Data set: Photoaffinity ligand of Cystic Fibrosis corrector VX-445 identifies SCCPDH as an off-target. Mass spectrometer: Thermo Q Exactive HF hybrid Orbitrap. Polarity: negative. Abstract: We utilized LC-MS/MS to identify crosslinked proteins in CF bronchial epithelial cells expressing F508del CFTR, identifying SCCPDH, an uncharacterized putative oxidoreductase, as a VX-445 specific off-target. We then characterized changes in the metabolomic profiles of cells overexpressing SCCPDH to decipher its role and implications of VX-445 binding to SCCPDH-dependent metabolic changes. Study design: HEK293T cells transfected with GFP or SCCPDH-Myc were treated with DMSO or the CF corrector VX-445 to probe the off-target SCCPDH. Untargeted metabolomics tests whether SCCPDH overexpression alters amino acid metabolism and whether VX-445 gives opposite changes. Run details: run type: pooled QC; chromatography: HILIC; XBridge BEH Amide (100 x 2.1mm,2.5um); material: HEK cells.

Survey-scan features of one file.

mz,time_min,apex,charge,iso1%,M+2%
229.134,4.35,7.4e4,-,-,-
334.997,4.35,4.7e4,-,-,-
309.108,4.35,3.8e4,-,-,-
117.019,4.35,3.1e4,-,-,-
386.990,4.35,2.6e4,-,-,-
154.992,4.35,2.6e4,-,-,-
174.839,4.36,6.8e4,-,-,-
128.035,4.36,3.8e4,-,-,-
335.796,4.36,3.6e4,-,-,-
155.865,4.37,1.4e5,-,-,-
177.912,4.37,4.7e4,-,-,-
226.048,4.37,4.5e4,-,-,-
139.870,4.37,2.7e4,-,-,-
305.023,4.37,2.5e4,-,-,-
159.844,4.37,1.7e5,1,13,-
136.891,4.37,9.1e4,-,-,-
102.056,4.37,7.6e4,-,-,-
168.836,4.37,6.0e4,-,-,-
252.994,4.37,4.3e4,-,-,-
483.008,4.37,4.2e4,-,-,-
191.069,4.37,3.5e4,-,-,-
268.901,4.37,2.6e4,-,-,-
94.925,4.38,2.4e5,-,-,-
267.010,4.38,6.7e4,-,-,-
317.006,4.38,5.9e4,-,-,-
299.016,4.38,5.0e4,-,-,-
399.009,4.38,4.6e4,-,-,-
223.839,4.38,3.7e4,-,-,-
387.026,4.38,3.1e4,-,-,-
135.894,4.38,3.0e4,-,-,-
513.019,4.38,2.6e4,-,-,-
301.011,4.38,2.6e4,-,-,-
156.865,4.38,2.5e4,-,-,-
285.000,4.38,7.0e4,-,-,-
178.858,4.38,2.8e4,-,-,-
142.972,4.38,2.7e4,-,-,-
78.959,4.38,1.0e5,-,-,-
217.083,4.38,3.0e4,-,-,-
214.993,4.38,2.5e4,-,-,-
579.027,4.38,2.5e4,-,-,-
333.800,4.39,4.0e4,-,-,-
188.981,4.39,3.3e4,-,-,-
128.996,4.39,3.0e4,-,-,-
138.859,4.39,2.9e4,-,-,-
150.041,4.39,5.3e4,-,-,-
285.814,4.39,3.1e4,-,-,-
212.927,4.39,3.0e4,-,-,-
323.107,4.39,2.8e4,-,-,-
389.006,4.39,2.7e4,-,-,-
154.947,4.40,3.9e4,-,-,-
367.003,4.40,3.9e4,-,-,-
306.704,4.40,3.2e4,-,-,-
185.006,4.40,3.1e4,-,-,-
174.828,4.40,2.9e4,-,-,-
286.996,4.40,2.8e4,-,-,-
249.019,4.40,2.8e4,-,-,-
170.833,4.40,8.3e4,-,-,-
338.686,4.40,4.2e4,-,-,-
174.953,4.40,3.7e4,-,-,-
208.934,4.41,1.9e5,-,-,-
165.836,4.41,8.2e4,-,-,-
187.072,4.41,6.7e4,-,-,-
331.022,4.41,3.6e4,-,-,-
157.862,4.41,3.4e4,-,-,-
140.975,4.41,3.0e4,-,-,-
153.868,4.41,2.0e5,-,-,-
381.019,4.41,3.6e4,-,-,-
524.300,4.42,9.0e4,-,-,-
210.931,4.42,7.1e4,-,-,-
286.912,4.42,4.8e4,-,-,-
297.823,4.42,3.3e4,-,-,-
134.894,4.42,2.3e5,-,-,-
236.929,4.42,3.6e4,-,-,-
169.833,4.42,2.6e4,-,-,-
100.933,4.43,5.0e4,-,-,-
273.017,4.43,3.0e4,-,-,-
312.908,4.43,2.6e4,-,-,-
137.873,4.43,3.3e4,-,-,-
219.845,4.44,2.4e5,-,-,-
288.908,4.44,3.1e4,-,-,-
180.859,4.44,2.9e4,-,-,-
265.851,4.44,2.7e4,-,-,-
118.899,4.44,2.6e4,-,-,-
172.957,4.44,5.4e4,-,-,-
174.946,4.44,5.2e4,-,-,-
213.879,4.44,3.4e4,-,-,-
259.823,4.45,3.3e4,-,-,-
167.836,4.45,2.9e4,-,-,-
342.680,4.45,7.7e4,-,-,-
260.816,4.45,6.3e4,-,-,-
304.707,4.45,4.8e4,-,-,-
463.022,4.45,2.6e4,-,-,-
166.017,4.45,1.3e5,-,-,-
315.833,4.45,7.5e4,-,-,-
211.874,4.45,3.4e4,-,-,-
136.862,4.46,1.0e5,-,-,-
340.683,4.46,8.6e4,-,-,-
191.816,4.46,6.0e4,-,-,-
297.869,4.46,3.4e4,-,-,-
345.002,4.46,2.8e4,-,-,-
298.996,4.46,2.5e4,-,-,-
145.014,4.46,2.5e4,-,-,-
202.997,4.47,4.4e4,-,-,-
302.710,4.47,3.3e4,-,-,-
299.820,4.47,2.8e4,-,-,-
134.865,4.47,1.5e5,-,-,-
344.677,4.47,3.2e4,-,-,-
199.810,4.47,2.8e4,-,-,-
317.830,4.48,5.6e4,-,-,-
128.891,4.48,2.7e4,-,-,-
253.827,4.48,1.6e5,-,-,-
220.987,4.48,4.8e4,-,-,-
136.861,4.48,3.8e4,-,-,-
132.946,4.49,1.3e5,-,-,-
129.019,4.49,5.5e4,-,-,-
168.831,4.49,1.5e5,-,-,-
172.830,4.49,5.0e4,-,-,-
223.900,4.49,4.9e4,-,-,-
134.943,4.49,4.7e4,-,-,-
166.836,4.49,2.4e5,-,-,-
159.844,4.49,1.8e5,-,-,-
154.868,4.49,3.1e4,-,-,-
515.015,4.49,2.5e4,-,-,-
78.959,4.50,1.1e5,-,-,-
195.805,4.50,4.9e4,-,-,-
261.892,4.50,3.8e4,-,-,-
346.056,4.50,3.2e4,-,-,-
82.954,4.50,3.1e4,-,-,-
261.813,4.51,1.2e5,-,-,-
195.815,4.51,7.1e4,-,-,-
170.829,4.51,3.4e4,-,-,-
130.888,4.51,2.9e4,-,-,-
203.798,4.51,9.1e4,-,-,-
72.943,4.51,7.3e4,-,-,-
299.866,4.51,4.5e4,-,-,-
70.946,4.52,9.4e4,-,-,-
96.922,4.52,8.9e4,-,-,-
195.805,4.52,5.7e4,-,-,-
199.035,4.52,5.6e4,-,-,-
221.902,4.52,1.3e5,-,-,-
197.038,4.52,6.4e4,-,-,-
195.806,4.52,5.0e4,-,-,-
278.073,4.52,3.7e4,-,-,-
263.889,4.52,2.9e4,-,-,-
116.003,4.53,1.9e5,-,-,-
118.000,4.53,1.2e5,-,-,-
215.868,4.53,5.0e4,-,-,-
280.070,4.53,4.7e4,-,-,-
283.068,4.53,3.0e4,-,-,-
282.067,4.53,3.0e4,-,-,-
127.869,4.53,1.6e5,-,-,-
152.883,4.53,5.5e4,-,-,-
163.846,4.53,4.2e4,-,-,-
203.844,4.53,3.5e4,-,-,-
125.872,4.54,2.5e5,-,-,-
181.837,4.54,1.5e5,-,-,-
179.840,4.54,1.4e5,-,-,-
197.813,4.54,7.9e4,-,-,-
195.816,4.54,6.1e4,-,-,-
150.886,4.54,4.9e4,-,-,-
183.834,4.54,4.8e4,-,-,-
161.849,4.54,4.6e4,-,-,-
152.002,4.54,4.2e4,-,-,-
215.886,4.54,3.5e4,-,-,-
254.997,4.54,3.3e4,-,-,-
256.994,4.54,3.0e4,-,-,-
209.833,4.54,1.2e5,-,-,-
213.889,4.54,4.3e4,-,-,-
199.810,4.54,3.7e4,-,-,-
154.928,4.55,3.6e4,-,-,-
217.865,4.55,3.0e4,-,-,-
597.305,4.55,4.4e4,-,-,-
356.999,4.56,3.1e4,-,-,-
119.946,4.56,3.0e4,-,-,-
443.678,4.56,2.5e4,-,-,-
441.681,4.56,4.3e4,-,-,-
439.684,4.56,4.0e4,-,-,-
132.867,4.57,1.3e5,-,-,-
195.817,4.57,3.2e4,-,-,-
188.056,4.59,1.5e5,-,-,-
315.833,4.59,4.7e4,-,-,-
317.830,4.59,3.3e4,-,-,-
235.926,4.61,4.3e4,-,-,-
164.839,4.61,3.5e4,-,-,-
126.880,4.61,3.3e4,-,-,-
189.858,4.61,6.0e4,-,-,-
187.860,4.62,9.5e4,-,-,-
102.957,4.62,3.8e4,-,-,-
128.877,4.62,2.9e4,-,-,-
170.870,4.62,2.5e4,-,-,-
141.867,4.62,3.4e4,-,-,-
146.938,4.63,4.2e4,-,-,-
267.997,4.63,3.5e4,1,28,-
278.026,4.66,2.9e4,-,-,-
246.015,4.66,3.8e4,-,-,-
256.044,4.67,3.4e4,-,-,-
399.102,4.68,3.2e4,-,-,-
182.990,4.68,3.0e4,-,-,-
210.038,4.69,5.0e4,-,-,-
115.003,4.70,2.5e5,1,4,-
144.066,4.70,9.2e4,-,-,-
102.056,4.70,2.7e4,-,-,-
172.962,4.70,2.5e4,-,-,-
128.035,4.70,1.6e5,1,6,-
170.045,4.70,6.7e4,-,-,-
599.321,4.71,2.2e5,1,31,7
597.306,4.74,4.9e4,-,-,-
94.995,4.74,3.8e4,-,-,-
487.020,4.75,2.6e4,-,-,-
271.062,4.76,1.3e5,1,12,-
146.965,4.77,3.7e4,-,-,-
337.029,4.77,2.7e4,-,-,-
274.089,4.78,1.6e5,-,-,-
264.060,4.78,5.3e4,-,-,-
271.070,4.78,3.1e4,-,-,-
186.998,4.78,2.7e4,-,-,-
342.076,4.78,3.2e4,-,-,-
142.050,4.78,3.0e4,-,-,-
207.107,4.79,5.0e4,1,16,-
249.019,4.79,2.5e4,-,-,-
413.210,4.79,5.3e4,-,-,-
432.173,4.79,3.5e4,-,-,-
202.997,4.80,3.5e4,-,-,-
129.019,4.80,1.1e5,-,-,-
241.010,4.80,4.9e4,-,-,-
130.992,4.80,4.8e4,-,-,-
172.118,4.80,2.9e4,-,-,-
381.019,4.80,2.9e4,-,-,-
301.012,4.80,2.5e4,-,-,-
267.010,4.80,4.7e4,-,-,-
393.035,4.80,3.5e4,-,-,-
299.016,4.80,3.3e4,-,-,-
409.217,4.81,4.3e4,1,29,-
435.192,4.81,8.2e4,1,27,-
146.045,4.82,7.9e4,-,-,-
437.023,4.82,3.0e4,-,-,-
194.988,4.82,2.8e4,-,-,-
123.901,4.82,2.7e4,-,-,-
180.989,4.82,2.7e4,-,-,-
103.040,4.82,2.6e4,-,-,-
144.102,4.82,2.5e4,-,-,-
116.050,4.82,6.3e4,-,-,-
571.290,4.82,5.4e4,1,27,-
341.004,4.82,4.3e4,-,-,-
308.998,4.82,3.8e4,-,-,-
373.010,4.83,4.7e4,-,-,-
317.007,4.83,4.1e4,-,-,-
204.085,4.83,3.5e4,-,-,-
387.026,4.83,2.9e4,-,-,-
276.991,4.83,2.8e4,-,-,-
92.996,4.83,1.1e5,-,-,-
285.001,4.83,4.3e4,-,-,-
358.995,4.83,2.6e4,-,-,-
359.056,4.84,1.7e5,1,11,-
258.109,4.84,2.6e4,-,-,-
145.013,4.84,1.9e5,1,7,-
187.941,4.84,1.0e5,-,-,-
144.991,4.84,5.1e4,-,-,-
323.013,4.84,4.9e4,-,-,-
82.954,4.84,4.3e4,-,-,-
351.005,4.84,3.9e4,-,-,-
352.185,4.84,3.8e4,-,-,-
319.002,4.84,3.1e4,-,-,-
116.995,4.84,3.1e4,-,-,-
185.006,4.84,2.9e4,-,-,-
136.964,4.84,2.6e4,-,-,-
165.074,4.85,1.4e5,-,-,-
181.991,4.85,5.6e4,-,-,-
235.003,4.85,4.3e4,-,-,-
152.996,4.85,4.0e4,-,-,-
447.027,4.85,2.6e4,-,-,-
147.044,4.85,5.3e4,-,-,-
154.088,4.86,1.4e5,1,13,-
291.007,4.86,5.7e4,-,-,-
119.034,4.86,4.2e4,-,-,-
128.996,4.86,2.9e4,-,-,-
413.026,4.86,2.6e4,-,-,-
101.024,4.86,7.0e4,-,-,-
399.010,4.86,3.4e4,-,-,-
179.055,4.86,3.2e4,-,-,-
305.023,4.86,3.2e4,-,-,-
469.029,4.86,2.5e4,-,-,-
232.932,4.87,4.8e4,-,-,-
273.017,4.87,4.3e4,-,-,-
176.997,4.87,4.2e4,-,-,-
433.012,4.87,2.9e4,-,-,-
159.029,4.87,2.8e4,-,-,-
188.998,4.87,2.7e4,-,-,-
232.059,4.87,6.0e4,-,-,-
94.995,4.87,5.0e4,-,-,-
209.004,4.87,4.2e4,-,-,-
106.040,4.87,3.0e4,-,-,-
451.039,4.87,2.7e4,-,-,-
132.867,4.87,2.5e5,-,-,-
215.033,4.87,7.6e4,-,-,-
308.097,4.87,3.8e4,-,-,-
405.017,4.87,3.7e4,-,-,-
162.998,4.87,2.8e4,-,-,-
415.021,4.87,2.7e4,-,-,-
131.009,4.87,2.6e4,-,-,-
355.020,4.88,4.1e4,-,-,-
146.987,4.88,4.0e4,-,-,-
172.957,4.88,3.1e4,-,-,-
333.018,4.88,2.8e4,-,-,-
259.001,4.89,5.1e4,-,-,-
271.052,4.89,3.8e4,-,-,-
297.995,4.89,3.5e4,-,-,-
318.052,4.89,3.4e4,-,-,-
349.013,4.89,3.4e4,-,-,-
217.029,4.89,3.0e4,-,-,-
269.055,4.90,1.1e5,-,-,-
233.078,4.90,3.6e4,-,-,-
383.015,4.90,2.8e4,-,-,-
143.045,4.90,2.8e4,-,-,-
226.995,4.90,3.7e4,-,-,-
296.074,4.91,5.4e4,-,-,-
160.841,4.91,1.4e5,-,-,-
162.838,4.91,1.3e5,-,-,-
164.835,4.91,3.9e4,-,-,-
242.078,4.91,2.9e4,-,-,-
465.018,4.91,2.7e4,-,-,-
299.992,4.91,2.6e4,-,-,-
154.061,4.92,9.1e4,1,9,-
276.018,4.95,3.0e4,-,-,-
132.867,4.95,2.0e5,-,-,-
176.047,4.97,2.6e4,-,-,-
109.040,4.98,2.5e4,-,-,-
131.054,4.98,4.2e4,-,-,-
302.991,4.98,2.5e4,-,-,-
188.981,4.98,4.1e4,-,-,-
132.029,4.98,2.8e4,-,-,-
115.003,4.99,6.7e4,-,-,-
220.988,4.99,4.3e4,-,-,-
252.994,4.99,3.9e4,-,-,-
175.037,4.99,5.9e4,-,-,-
349.089,4.99,5.9e4,1,16,-
334.998,4.99,3.3e4,-,-,-
431.016,4.99,2.9e4,-,-,-
403.009,4.99,2.7e4,-,-,-
114.019,5.00,1.4e5,-,-,-
112.040,5.00,8.9e4,-,-,-
268.963,5.00,8.4e4,-,-,-
372.074,5.00,3.6e4,-,-,-
173.475,5.00,2.6e4,-,-,-
270.985,5.00,2.6e4,-,-,-
568.101,5.01,8.0e4,1,18,-
242.028,5.01,6.9e4,-,-,-
156.030,5.01,6.8e4,-,-,-
132.867,5.02,1.6e5,-,-,-
273.966,5.02,5.0e4,-,-,-
393.053,5.03,5.7e4,1,25,-
415.034,5.03,3.1e4,-,-,-
264.010,5.05,7.8e4,-,-,-
139.051,5.05,2.9e4,-,-,-
259.018,5.05,2.5e4,-,-,-
243.062,5.08,6.6e4,1,12,-
160.841,5.09,1.4e5,-,-,-
162.838,5.09,1.4e5,-,-,-
325.065,5.09,4.2e4,-,-,-
347.047,5.11,4.5e4,-,-,-
253.908,5.12,7.0e4,-,-,-
227.960,5.12,4.0e4,-,-,-
280.104,5.12,6.6e4,1,14,-
430.084,5.12,4.5e4,-,-,-
255.905,5.12,4.4e4,-,-,-
257.078,5.12,6.8e4,-,-,-
247.994,5.12,3.6e4,-,-,-
213.013,5.13,8.4e4,-,-,-
196.022,5.14,1.8e5,1,7,-
308.099,5.14,1.1e5,1,13,-
185.993,5.14,6.0e4,-,-,-
187.860,5.14,2.7e4,-,-,-
164.835,5.16,4.6e4,-,-,-
116.928,5.16,4.2e4,-,-,-
146.965,5.21,4.0e4,-,-,-
197.066,5.22,8.0e4,-,-,-
187.037,5.22,7.0e4,-,-,-
102.957,5.22,2.6e4,-,-,-
174.955,5.22,2.5e4,-,-,-
151.060,5.22,1.2e5,1,8,-
215.032,5.23,2.4e5,1,6,31
242.052,5.23,4.3e4,-,-,-
198.074,5.23,7.7e4,-,-,-
276.018,5.23,7.1e4,-,-,-
361.107,5.23,2.9e4,-,-,-
82.954,5.23,2.6e4,-,-,-
351.009,5.24,2.7e4,-,-,-
350.072,5.24,2.7e4,-,-,-
282.084,5.24,1.2e5,-,-,-
132.867,5.25,2.5e5,-,-,-
293.049,5.25,3.8e4,-,-,-
204.004,5.25,2.5e4,-,-,-
231.023,5.26,7.2e4,-,-,-
94.995,5.26,3.5e4,-,-,-
326.109,5.26,1.5e5,1,11,-
98.025,5.26,5.9e4,-,-,-
214.033,5.26,1.2e5,-,-,-
116.034,5.26,8.0e4,-,-,-
315.081,5.26,5.4e4,-,-,-
74.025,5.26,4.0e4,-,-,-
